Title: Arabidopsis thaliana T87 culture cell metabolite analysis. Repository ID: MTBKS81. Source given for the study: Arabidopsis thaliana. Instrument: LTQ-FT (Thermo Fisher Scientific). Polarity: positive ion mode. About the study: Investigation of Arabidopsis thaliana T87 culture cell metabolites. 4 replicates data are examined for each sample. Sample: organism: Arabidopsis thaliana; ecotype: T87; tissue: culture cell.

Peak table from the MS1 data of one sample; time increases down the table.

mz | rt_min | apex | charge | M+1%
1201.433 | 27.97 | 6.3e4 | - | -
989.416 | 27.97 | 6.0e4 | - | -
989.535 | 28.02 | 6.4e4 | - | -
1201.359 | 28.02 | 6.1e4 | - | -
1293.852 | 28.03 | 6.5e4 | - | -
989.652 | 28.03 | 5.7e4 | - | -
1218.315 | 28.06 | 9.9e4 | - | -
992.006 | 28.06 | 6.0e4 | - | -
1218.449 | 28.08 | 1.1e5 | - | -
1051.066 | 28.08 | 1.0e5 | - | -
1218.382 | 28.08 | 7.7e4 | - | -
1121.136 | 28.08 | 7.0e4 | - | -
1142.172 | 28.09 | 1.5e5 | - | -
1218.249 | 28.09 | 9.2e4 | - | -
1305.482 | 28.09 | 6.0e4 | - | -
1142.482 | 28.09 | 5.8e4 | - | -
1305.411 | 28.11 | 1.0e5 | - | -
1142.234 | 28.12 | 8.3e4 | - | -
1305.338 | 28.12 | 7.9e4 | - | -
1305.554 | 28.12 | 6.0e4 | - | -
294.264 | 28.14 | 8.7e4 | - | -
1305.124 | 28.14 | 6.1e4 | - | -
1124.138 | 28.14 | 5.7e4 | - | -
1218.516 | 28.17 | 7.5e4 | - | -
1142.359 | 28.19 | 9.0e4 | - | -
294.264 | 28.32 | 8.1e4 | - | -
1014.045 | 28.41 | 9.3e4 | - | -
899.659 | 28.49 | 2.6e5 | - | -
992.004 | 28.50 | 9.6e4 | - | -
294.264 | 28.52 | 1.0e5 | - | -
934.897 | 28.55 | 1.6e5 | - | -
822.152 | 28.62 | 1.2e5 | - | -
846.256 | 28.65 | 7.9e4 | - | -
1120.271 | 28.67 | 9.7e4 | - | -
1199.433 | 28.70 | 2.3e5 | - | -
873.653 | 28.70 | 1.5e5 | - | -
1198.790 | 28.71 | 2.8e5 | - | -
1199.292 | 28.71 | 1.7e5 | - | -
987.358 | 28.71 | 1.3e5 | - | -
1049.130 | 28.73 | 4.9e5 | 2 | 65
987.710 | 28.73 | 3.6e5 | - | -
1049.567 | 28.73 | 2.4e5 | - | -
883.794 | 28.73 | 2.3e5 | - | -
1049.003 | 28.73 | 2.0e5 | - | -
987.888 | 28.73 | 1.4e5 | - | -
1049.756 | 28.73 | 9.3e4 | - | -
1049.255 | 28.74 | 4.2e5 | - | -
1199.077 | 28.74 | 3.7e5 | - | -
1398.760 | 28.74 | 3.3e5 | - | -
1119.004 | 28.74 | 3.1e5 | - | -
1119.339 | 28.74 | 2.9e5 | - | -
1199.221 | 28.74 | 2.9e5 | - | -
1291.008 | 28.74 | 2.6e5 | - | -
932.783 | 28.74 | 2.5e5 | - | -
883.742 | 28.74 | 2.0e5 | - | -
1398.672 | 28.74 | 1.8e5 | - | -
1119.606 | 28.74 | 1.6e5 | - | -
1293.239 | 28.74 | 1.5e5 | - | -
933.669 | 28.74 | 1.4e5 | - | -
1291.467 | 28.74 | 1.2e5 | - | -
924.605 | 28.74 | 9.1e4 | - | -
1050.693 | 28.74 | 8.9e4 | - | -
1049.193 | 28.76 | 5.0e5 | - | -
1049.317 | 28.76 | 4.3e5 | - | -
1119.072 | 28.76 | 4.1e5 | - | -
1049.066 | 28.76 | 4.0e5 | - | -
1291.162 | 28.76 | 3.4e5 | - | -
1198.862 | 28.76 | 2.7e5 | - | -
1290.851 | 28.76 | 2.2e5 | - | -
1052.257 | 28.76 | 1.8e5 | - | -
988.356 | 28.76 | 1.3e5 | - | -
989.299 | 28.76 | 1.1e5 | - | -
883.847 | 28.76 | 9.7e4 | - | -
935.451 | 28.76 | 9.2e4 | - | -
987.533 | 28.77 | 5.1e5 | - | -
987.594 | 28.77 | 4.1e5 | 1 | 26
1049.380 | 28.77 | 3.4e5 | 1 | 42
987.476 | 28.77 | 3.3e5 | - | -
1119.272 | 28.77 | 3.0e5 | - | -
1198.931 | 28.77 | 2.7e5 | - | -
1291.310 | 28.77 | 2.5e5 | - | -
1119.471 | 28.77 | 2.4e5 | - | -
987.415 | 28.77 | 2.2e5 | - | -
987.948 | 28.77 | 2.2e5 | - | -
932.560 | 28.77 | 1.8e5 | 2 | 79
1291.390 | 28.77 | 1.8e5 | - | -
1199.365 | 28.77 | 1.8e5 | - | -
932.615 | 28.77 | 1.6e5 | 2 | 97
1398.590 | 28.77 | 1.5e5 | - | -
1051.004 | 28.77 | 1.2e5 | - | -
1198.719 | 28.77 | 1.2e5 | - | -
1118.804 | 28.77 | 1.1e5 | - | -
1121.210 | 28.77 | 7.2e4 | - | -
987.653 | 28.79 | 3.9e5 | - | -
1119.139 | 28.79 | 3.8e5 | - | -
1291.238 | 28.79 | 3.7e5 | - | -
1199.004 | 28.79 | 3.2e5 | - | -
1199.151 | 28.79 | 2.9e5 | - | -
1119.404 | 28.79 | 2.8e5 | - | -
1291.081 | 28.79 | 2.5e5 | - | -
932.672 | 28.79 | 2.0e5 | 3 | 85
987.829 | 28.79 | 1.9e5 | - | -
1048.941 | 28.79 | 1.3e5 | 2 | 203
1049.878 | 28.79 | 1.0e5 | - | -
1290.771 | 28.79 | 9.9e4 | - | -
1050.443 | 28.79 | 9.9e4 | - | -
1119.673 | 28.79 | 8.8e4 | - | -
1118.939 | 28.80 | 3.3e5 | - | -
990.125 | 28.80 | 2.4e5 | - | -
932.726 | 28.80 | 2.2e5 | - | -
1294.781 | 28.80 | 1.9e5 | - | -
1120.672 | 28.80 | 1.7e5 | - | -
989.237 | 28.80 | 1.4e5 | - | -
1051.068 | 28.80 | 1.1e5 | - | -
935.286 | 28.80 | 1.1e5 | - | -
1398.924 | 28.80 | 1.1e5 | - | -
989.005 | 28.80 | 8.3e4 | - | -
991.183 | 28.80 | 6.6e4 | - | -
932.838 | 28.82 | 3.6e5 | - | -
990.067 | 28.82 | 3.3e5 | - | -
1118.871 | 28.82 | 3.1e5 | 3 | 147
990.006 | 28.82 | 3.1e5 | - | -
1202.009 | 28.82 | 2.7e5 | - | -
1202.081 | 28.82 | 2.7e5 | - | -
1122.137 | 28.82 | 2.5e5 | - | -
1290.929 | 28.82 | 2.3e5 | - | -
1049.506 | 28.82 | 2.2e5 | - | -
1120.933 | 28.82 | 2.2e5 | 1 | 79
1398.508 | 28.82 | 2.1e5 | - | -
1121.672 | 28.82 | 2.1e5 | - | -
935.119 | 28.82 | 1.5e5 | - | -
935.008 | 28.82 | 1.5e5 | - | -
1291.546 | 28.82 | 1.4e5 | - | -
1049.692 | 28.82 | 1.2e5 | - | -
1398.338 | 28.82 | 1.0e5 | 2 | 165
924.644 | 28.82 | 9.2e4 | - | -
1051.382 | 28.82 | 8.6e4 | - | -
987.771 | 28.83 | 3.5e5 | 1 | 40
1052.008 | 28.83 | 2.3e5 | - | -
1052.070 | 28.83 | 2.1e5 | - | -
1201.935 | 28.83 | 2.0e5 | - | -
935.063 | 28.83 | 2.0e5 | - | -
1050.879 | 28.83 | 1.7e5 | - | -
1121.740 | 28.83 | 1.6e5 | 3 | 209
935.231 | 28.83 | 1.6e5 | - | -
935.175 | 28.83 | 1.6e5 | - | -
1122.341 | 28.83 | 1.2e5 | - | -
988.653 | 28.83 | 1.2e5 | - | -
1121.805 | 28.85 | 3.2e5 | - | -
1051.942 | 28.85 | 2.5e5 | - | -
990.243 | 28.85 | 2.5e5 | - | -
1121.874 | 28.85 | 2.4e5 | - | -
1202.152 | 28.85 | 2.0e5 | - | -
1051.634 | 28.85 | 1.7e5 | 2 | 168
1294.238 | 28.85 | 1.5e5 | - | -
989.889 | 28.85 | 1.5e5 | - | -
1121.607 | 28.85 | 1.5e5 | 3 | 117
1201.792 | 28.85 | 1.3e5 | - | -
1123.207 | 28.85 | 1.1e5 | - | -
1052.320 | 28.85 | 1.1e5 | - | -
1053.254 | 28.85 | 1.0e5 | - | -
1202.439 | 28.85 | 6.9e4 | - | -
1051.819 | 28.86 | 3.0e5 | - | -
990.302 | 28.86 | 1.8e5 | - | -
1202.222 | 28.86 | 1.7e5 | - | -
989.831 | 28.86 | 1.2e5 | - | -
1202.512 | 28.86 | 1.0e5 | - | -
1294.471 | 28.86 | 9.9e4 | - | -
934.953 | 28.86 | 9.5e4 | - | -
989.949 | 28.89 | 2.7e5 | - | -
1122.008 | 28.89 | 2.6e5 | - | -
1122.142 | 28.89 | 1.2e5 | - | -
1202.368 | 28.89 | 1.2e5 | - | -
1294.082 | 28.89 | 1.0e5 | - | -
885.952 | 28.89 | 9.4e4 | - | -
1050.253 | 28.89 | 6.8e4 | - | -
1051.505 | 28.89 | 6.5e4 | - | -
1051.759 | 28.91 | 2.5e5 | - | -
990.185 | 28.91 | 1.7e5 | - | -
1402.094 | 28.91 | 1.6e5 | - | -
886.007 | 28.91 | 8.9e4 | - | -
1294.548 | 28.91 | 8.5e4 | - | -
1053.132 | 28.91 | 8.3e4 | - | -
1122.207 | 28.92 | 1.7e5 | - | -
1051.884 | 28.94 | 1.9e5 | - | -
886.114 | 28.95 | 9.5e4 | - | -
1051.255 | 28.95 | 6.9e4 | - | -
990.534 | 28.98 | 6.6e4 | - | -
987.413 | 29.00 | 9.0e4 | - | -
935.396 | 29.01 | 7.2e4 | - | -
990.183 | 29.03 | 1.3e5 | - | -
990.241 | 29.05 | 7.1e4 | - | -
294.264 | 29.18 | 1.0e5 | - | -
551.192 | 29.88 | 6.2e4 | - | -
905.588 | 30.18 | 6.9e4 | - | -
294.264 | 30.26 | 1.0e5 | - | -
1086.352 | 31.07 | 9.0e4 | - | -
1034.624 | 31.09 | 6.5e4 | - | -
294.264 | 31.13 | 8.6e4 | - | -
987.731 | 31.30 | 1.1e5 | - | -
